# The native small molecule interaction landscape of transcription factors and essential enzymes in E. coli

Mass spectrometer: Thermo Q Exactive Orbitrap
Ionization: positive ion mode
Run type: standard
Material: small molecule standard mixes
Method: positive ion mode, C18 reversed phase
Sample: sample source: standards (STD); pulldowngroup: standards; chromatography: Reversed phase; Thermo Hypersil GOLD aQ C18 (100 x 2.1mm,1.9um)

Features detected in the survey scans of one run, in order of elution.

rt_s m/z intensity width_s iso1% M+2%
158 359.021 1.7e5 4 - -
158 298.014 1.6e5 5 - -
158 302.999 1.5e5 4 - -
158 256.003 1.4e5 4 - -
158 167.070 1.4e5 6 - -
158 260.058 1.4e5 6 - -
158 192.958 1.3e5 4 - -
158 190.979 1.3e5 4 - -
158 209.012 1.3e5 5 - -
158 401.032 1.3e5 4 - -
158 224.984 1.3e5 6 - -
158 305.027 1.1e5 4 - -
158 284.961 1.1e5 5 - -
158 285.006 8.6e4 5 - -
158 344.985 8.2e4 5 - -
158 352.904 8.0e4 4 - -
158 323.038 6.9e4 4 - -
158 174.948 6.8e4 4 - -
158 391.048 6.7e4 4 - -
158 274.014 6.3e4 5 - -
158 241.038 6.1e4 4 - -
158 387.954 6.0e4 4 - -
158 330.969 6.0e4 4 - -
158 273.037 5.9e4 4 - -
158 242.995 5.9e4 5 - -
158 279.034 5.5e4 4 - -
158 220.953 5.2e4 4 - -
158 261.006 5.1e4 7 - -
158 242.951 4.7e4 4 - -
158 273.027 4.7e4 4 - -
158 259.039 4.1e4 4 - -
158 668.680 3.4e4 6 - -
158 390.936 2.9e4 5 - -
158 373.938 2.7e4 4 - -
159 389.017 1.9e5 6 18 -
159 491.064 1.1e5 4 - -
159 412.972 5.0e4 6 - -
159 226.952 3.0e4 12 - -
160 287.055 2.4e5 4 - -
160 231.065 2.1e5 4 - -
160 394.962 1.5e5 5 17 -
160 262.108 1.5e5 4 - -
160 327.048 1.2e5 4 - -
160 436.999 1.2e5 4 - -
160 663.044 1.1e5 4 - -
160 408.014 8.8e4 4 - -
160 407.029 8.7e4 5 - -
160 423.038 8.4e4 5 - -
160 376.996 8.1e4 5 - -
160 393.039 7.0e4 5 - -
160 195.029 6.6e4 4 - -
160 395.007 6.0e4 5 - -
160 457.039 4.3e4 4 - -
160 358.985 3.8e4 4 - -
160 407.056 3.6e4 4 - -
160 303.050 2.7e4 6 - -
160 240.939 2.6e4 37 - -
160 225.076 2.4e4 13 - -
161 224.086 2.3e5 5 - -
161 380.079 2.2e5 4 - -
161 393.931 2.1e5 5 - -
161 282.056 1.8e5 5 - -
161 326.015 1.7e5 5 - -
161 410.033 1.7e5 4 - -
161 321.030 1.2e5 4 - -
161 366.042 1.1e5 4 23 -
161 353.985 1.0e5 4 - -
161 238.066 8.6e4 4 - -
161 346.054 8.4e4 4 - -
161 424.949 8.2e4 4 - -
161 388.097 7.5e4 4 - -
161 350.118 7.0e4 4 - -
161 206.049 6.9e4 4 - -
161 314.027 6.5e4 4 - -
161 476.307 6.4e4 4 - -
161 311.009 5.9e4 4 - -
161 220.055 5.8e4 3 - -
161 222.022 5.7e4 4 - -
161 200.089 5.5e4 4 - -
161 302.051 5.1e4 4 - -
161 404.043 4.9e4 4 - -
161 296.071 4.9e4 4 - -
161 406.940 4.7e4 4 - -
161 278.034 4.7e4 4 - -
161 377.959 4.3e4 4 - -
161 192.060 4.2e4 4 - -
161 262.056 4.2e4 4 - -
161 425.957 4.1e4 4 - -
161 368.001 4.0e4 4 - -
161 248.001 3.4e4 4 - -
161 228.081 3.3e4 4 - -
161 220.884 2.1e4 51 - -
162 411.942 2.5e5 6 16 14
162 250.039 2.0e5 4 - -
162 283.978 1.4e5 5 - -
162 268.050 1.2e5 5 - -
162 297.030 1.1e5 4 - -
162 401.913 9.6e4 5 - -
162 254.061 9.5e4 4 - -
162 381.980 8.9e4 4 - -
